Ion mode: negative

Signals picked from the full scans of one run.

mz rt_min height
125.929 15.67 4.1e1
201.857 15.67 3.0e1
174.866 15.67 2.4e1
485.273 15.68 2.3e1
208.829 15.68 2.0e1
198.859 15.68 1.5e1
145.923 15.68 1.1e1
699.488 15.69 1.6e1
299.778 15.70 2.4e1
692.528 15.70 1.3e1
927.219 15.70 9.1e0
123.904 15.71 8.9e0
201.852 15.72 3.6e1
114.934 15.73 3.4e1
959.586 15.73 1.5e1
385.698 15.73 9.1e0
181.862 15.73 5.1e0
185.860 15.74 1.3e1
448.657 15.74 1.0e1
763.567 15.74 8.1e0
118.927 15.75 3.1e1
375.716 15.75 1.5e1
290.780 15.75 1.3e1
599.393 15.75 1.2e1
283.787 15.76 1.7e1
306.753 15.76 1.1e1
181.862 15.76 5.1e0
274.791 15.77 3.3e1
925.237 15.78 2.3e1
408.669 15.80 1.3e1
368.692 15.80 6.1e0
465.334 15.80 2.0e1
167.861 15.80 1.1e1
614.405 15.80 1.0e1
585.377 15.80 9.1e0
457.320 15.80 9.1e0
287.790 15.80 7.1e0
655.501 15.81 6.1e0
713.185 15.82 2.6e1
341.721 15.82 9.1e0
201.856 15.84 4.4e1
136.895 15.84 3.9e1
485.286 15.84 3.5e1
357.156 15.84 3.4e1
114.933 15.85 3.2e1
293.174 15.86 3.1e1
169.870 15.86 2.0e1
183.860 15.86 1.7e1
409.275 15.86 3.1e1
142.939 15.86 1.2e1
829.468 15.86 9.1e0
267.783 15.87 1.3e1
370.785 15.88 1.2e1
684.519 15.88 1.0e1
125.927 15.89 3.2e1
208.827 15.89 2.2e1
691.552 15.89 1.8e1
290.773 15.89 1.4e1
184.861 15.90 2.8e1
901.662 15.90 1.6e1
210.816 15.91 1.4e1
383.709 15.91 2.2e1
118.925 15.91 2.1e1
714.186 15.91 1.3e1
468.318 15.92 4.4e1
299.776 15.93 2.3e1
234.822 15.94 4.1e1
709.542 15.94 1.8e1
685.527 15.94 1.2e1
141.923 15.94 7.9e0
713.176 15.95 2.5e1
272.785 15.95 1.9e1
299.257 15.95 1.4e1
138.893 15.95 6.9e0
114.933 15.96 3.6e1
236.822 15.96 1.8e1
481.329 15.96 1.5e1
569.376 15.96 1.4e1
408.680 15.96 1.1e1
731.461 15.96 1.1e1
453.329 15.97 2.5e1
183.861 15.97 1.9e1
1001.252 15.97 1.2e1
681.537 15.97 1.2e1
184.866 15.97 3.3e1
485.285 15.97 3.0e1
926.235 15.97 1.5e1
693.541 15.97 6.1e0
310.747 15.98 1.6e1
202.860 15.98 1.5e1
355.155 15.98 1.4e1
901.672 15.98 1.0e1
499.362 15.99 2.2e1
183.854 15.99 2.0e1
102.932 15.99 2.0e1
308.752 15.99 1.9e1
451.330 16.00 1.6e1
109.940 16.00 6.4e0
293.182 16.02 3.5e1
144.921 16.02 4.2e1
136.895 16.02 3.1e1
210.824 16.02 1.4e1
278.780 16.03 1.2e1
763.551 16.03 1.1e1
114.936 16.04 3.2e1
272.791 16.04 2.0e1
184.864 16.05 4.3e1
125.928 16.05 3.8e1
406.275 16.06 3.0e1
208.830 16.06 1.7e1
627.435 16.06 1.3e1
197.810 16.07 1.1e1
174.864 16.08 1.9e1
162.840 16.08 8.4e0
655.502 16.08 3.8e1
218.826 16.08 3.2e1
118.930 16.08 2.2e1
255.235 16.09 1.2e1
341.713 16.09 8.1e0
327.254 16.10 2.3e1
169.875 16.10 1.6e1
468.315 16.11 1.5e1
118.900 16.11 1.4e1
216.854 16.12 3.9e1
465.328 16.12 1.7e1
135.892 16.12 1.4e1
306.752 16.12 1.0e1
859.528 16.12 8.1e0
293.179 16.13 3.7e1
374.716 16.13 1.4e1
141.920 16.13 1.0e1
132.924 16.13 8.1e0
167.870 16.13 8.1e0
189.859 16.14 7.1e0
102.931 16.15 2.1e1
406.271 16.16 2.8e1
656.499 16.16 1.3e1
176.857 16.16 1.0e1
198.860 16.17 2.3e1
263.169 16.17 1.7e1
197.812 16.17 1.3e1
144.925 16.18 3.2e1
325.185 16.18 2.8e1
218.827 16.19 3.0e1
713.179 16.19 2.5e1
763.556 16.19 1.6e1
123.904 16.19 1.0e1
234.822 16.19 4.3e1
465.332 16.19 2.2e1
118.898 16.19 1.1e1
791.190 16.19 6.1e0
381.704 16.19 6.1e0
925.249 16.20 2.6e1
845.591 16.20 1.2e1
142.937 16.20 1.0e1
749.519 16.20 5.1e0
353.272 16.21 2.6e1
691.526 16.21 1.9e1
162.835 16.22 7.4e0
210.823 16.22 7.1e0
467.310 16.23 3.8e1
218.823 16.23 3.0e1
145.926 16.23 1.4e1
693.481 16.23 6.7e0
201.855 16.24 4.2e1
627.422 16.25 2.1e1
667.519 16.25 1.6e1
208.824 16.25 1.2e1
167.863 16.25 5.9e0
202.863 16.26 1.8e1
145.924 16.26 1.2e1
183.853 16.27 1.2e1
197.856 16.28 1.5e1
374.708 16.28 1.2e1
378.715 16.28 1.1e1
214.857 16.29 8.1e0
685.498 16.30 4.5e1
125.929 16.30 2.3e1
695.412 16.30 1.9e1
178.840 16.30 1.2e1
459.321 16.30 1.6e1
686.492 16.31 1.2e1
715.205 16.31 8.1e0
135.898 16.32 1.5e1
753.544 16.32 8.1e0
137.889 16.32 6.1e0
926.231 16.33 2.4e1
197.809 16.33 1.2e1
198.863 16.34 1.8e1
1001.263 16.34 1.5e1
299.777 16.34 1.3e1
641.448 16.34 1.0e1
887.708 16.35 1.1e1
668.509 16.35 1.0e1
406.275 16.35 3.0e1
136.892 16.36 4.5e1
234.818 16.36 4.4e1
485.282 16.36 3.4e1
263.165 16.36 2.3e1
597.407 16.36 1.4e1
